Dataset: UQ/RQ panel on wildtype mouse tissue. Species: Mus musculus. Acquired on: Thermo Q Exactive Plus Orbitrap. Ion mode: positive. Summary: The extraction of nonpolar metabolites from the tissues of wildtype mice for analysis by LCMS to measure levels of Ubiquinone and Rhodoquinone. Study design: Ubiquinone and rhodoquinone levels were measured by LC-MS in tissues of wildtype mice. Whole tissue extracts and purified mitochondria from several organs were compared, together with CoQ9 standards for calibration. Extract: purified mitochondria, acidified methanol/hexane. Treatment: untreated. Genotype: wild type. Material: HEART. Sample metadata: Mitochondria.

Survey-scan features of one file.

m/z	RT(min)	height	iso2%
600.472	4.11	7.0e4	-
702.535	4.11	6.0e4	-
648.390	4.12	8.0e4	-
716.550	4.13	9.1e4	-
688.520	4.13	8.6e4	-
658.510	4.13	6.8e4	-
614.482	4.14	7.6e4	-
730.571	4.14	7.0e4	-
673.527	4.15	6.6e4	-
628.501	4.16	1.5e5	-
906.558	4.16	8.1e4	-
774.589	4.16	6.3e4	-
635.488	4.18	8.2e4	-
642.509	4.19	1.0e5	-
606.471	4.19	7.6e4	42
723.048	4.19	6.3e4	-
648.482	4.20	1.1e5	-
612.504	4.20	8.0e4	-
736.543	4.20	7.8e4	-
681.485	4.20	7.5e4	-
700.551	4.20	7.4e4	-
751.567	4.20	7.1e4	-
656.535	4.20	6.9e4	-
665.463	4.20	6.7e4	-
621.445	4.20	6.0e4	-
677.502	4.21	1.1e5	-
707.024	4.21	9.2e4	-
619.458	4.21	7.8e4	-
856.520	4.22	1.2e5	-
632.395	4.23	3.7e5	-
615.369	4.23	2.6e5	-
793.581	4.23	8.8e4	-
935.578	4.23	8.5e4	-
648.983	4.23	6.7e4	-
702.215	4.24	1.4e6	52
607.391	4.24	5.1e5	-
603.455	4.24	1.6e5	-
706.521	4.24	1.3e5	-
764.561	4.24	1.2e5	-
735.549	4.24	1.1e5	-
656.518	4.24	8.3e4	-
822.602	4.25	8.5e4	-
838.628	4.25	5.9e4	-
674.511	4.25	5.9e4	-
632.485	4.27	2.2e5	-
780.598	4.27	7.3e4	-
688.528	4.27	7.2e4	-
880.637	4.27	6.1e4	-
794.086	4.27	6.1e4	-
962.632	4.29	2.1e5	23
656.509	4.29	8.4e4	-
603.966	4.30	1.2e5	-
641.367	4.31	3.1e5	15
690.527	4.31	3.1e5	-
685.392	4.31	2.5e5	-
632.987	4.31	1.8e5	-
644.498	4.31	9.1e4	-
719.548	4.32	3.2e5	-
682.454	4.32	2.9e5	-
661.508	4.32	2.9e5	-
666.440	4.32	1.4e5	-
647.421	4.33	3.4e5	-
748.568	4.33	3.0e5	-
619.409	4.33	2.5e5	-
620.436	4.33	1.9e5	-
688.525	4.34	6.3e4	-
695.444	4.35	4.6e5	-
712.468	4.35	3.5e5	-
679.450	4.36	4.3e6	12
696.474	4.36	1.7e6	-
776.233	4.36	1.1e6	60
724.506	4.36	1.0e6	11
701.429	4.36	4.9e5	-
777.589	4.36	2.5e5	-
806.608	4.36	2.2e5	-
612.610	4.36	2.1e5	-
766.511	4.36	1.1e5	-
665.460	4.36	8.0e4	-
730.423	4.36	7.9e4	-
721.056	4.36	6.0e4	-
835.632	4.37	1.4e5	-
864.652	4.40	9.8e4	-
627.418	4.43	1.3e5	-
710.454	4.43	1.3e5	-
893.682	4.43	7.1e4	-
711.446	4.44	1.1e5	-
647.423	4.45	2.6e6	-
726.484	4.45	4.5e5	-
703.408	4.45	2.8e5	-
623.387	4.45	2.1e5	27
754.512	4.45	9.4e4	-
728.473	4.45	6.3e4	-
649.404	4.46	1.9e6	10
694.459	4.46	4.1e5	13
666.428	4.46	2.1e5	-
671.383	4.46	2.0e5	-
722.495	4.46	1.5e5	-
752.505	4.46	6.5e4	-
636.579	4.49	6.5e4	-
850.253	4.50	8.4e5	69
639.383	4.50	1.7e5	-
716.231	4.50	6.1e4	-
740.498	4.51	9.6e4	-
794.685	4.51	7.3e4	-
736.652	4.51	7.0e4	-
638.572	4.51	6.0e4	-
743.438	4.51	5.9e4	-
888.639	4.52	3.1e5	24
712.468	4.52	3.0e5	-
695.447	4.52	1.3e5	-
804.626	4.52	1.2e5	-
757.618	4.52	9.5e4	-
798.649	4.52	8.6e4	-
652.579	4.52	7.2e4	-
852.717	4.52	6.1e4	-
830.638	4.53	7.5e5	22
634.544	4.53	6.8e5	-
684.556	4.53	3.3e5	-
744.564	4.53	2.8e5	24
691.512	4.53	2.2e5	-
835.586	4.53	1.9e5	-
672.537	4.53	1.6e5	-
816.624	4.53	1.4e5	-
680.611	4.53	9.9e4	62
694.628	4.53	9.2e4	-
750.656	4.53	9.2e4	-
858.668	4.53	8.8e4	-
692.505	4.53	8.6e4	-
601.528	4.53	8.4e4	-
689.508	4.53	8.4e4	-
730.561	4.53	7.6e4	-
712.585	4.53	7.6e4	-
628.501	4.53	7.4e4	-
799.649	4.53	7.3e4	-
609.568	4.53	6.9e4	-
959.783	4.53	6.7e4	-
803.602	4.53	6.5e4	-
708.636	4.53	6.5e4	99
771.621	4.53	6.3e4	-
749.515	4.53	6.1e4	-
736.514	4.53	5.9e4	-
607.393	4.54	1.7e6	-
624.420	4.54	7.2e5	-
686.558	4.54	6.1e5	-
652.450	4.54	4.7e5	-
700.574	4.54	4.1e5	18
937.811	4.54	3.1e5	-
643.480	4.54	2.5e5	-
660.550	4.54	2.1e5	-
758.579	4.54	2.0e5	46
936.754	4.54	1.5e5	-
812.512	4.54	1.5e5	-
954.846	4.54	1.0e5	-
741.469	4.54	1.0e5	-
615.586	4.54	8.1e4	-
794.696	4.54	7.8e4	-
818.635	4.54	7.1e4	-
629.376	4.54	7.1e4	-
896.749	4.54	6.8e4	-
806.580	4.54	6.7e4	-
654.561	4.54	6.7e4	-
780.686	4.54	6.4e4	-
605.551	4.54	6.4e4	-
897.751	4.54	6.3e4	-
895.739	4.54	6.2e4	-
814.651	4.54	6.2e4	-
813.644	4.54	6.2e4	-
802.611	4.54	6.2e4	-
828.652	4.54	6.1e4	-
706.508	4.54	6.0e4	-
964.781	4.54	6.0e4	-
714.590	4.55	2.5e5	28
705.524	4.55	1.4e5	-
772.598	4.55	1.4e5	48
610.619	4.55	1.3e5	-
624.599	4.55	1.0e5	-
786.611	4.55	9.8e4	-
844.655	4.55	9.5e4	-
728.603	4.55	9.4e4	-
952.774	4.55	5.8e4	-
603.535	4.56	1.5e5	-
641.474	4.56	1.1e5	-
719.540	4.56	1.0e5	-
676.235	4.56	8.7e4	-
808.698	4.56	8.2e4	-
793.643	4.56	7.6e4	-
866.735	4.56	5.8e4	-
621.415	4.57	1.2e5	-
679.451	4.58	3.9e5	-
696.476	4.58	3.5e5	7
724.510	4.58	2.2e5	-
623.387	4.58	2.0e5	-
752.524	4.58	9.0e4	-
706.622	4.58	7.8e4	-
638.435	4.58	6.5e4	-
722.498	4.58	6.1e4	-
647.460	4.60	1.4e6	12
693.525	4.60	9.8e4	-
604.542	4.60	9.4e4	-
908.747	4.60	6.1e4	-
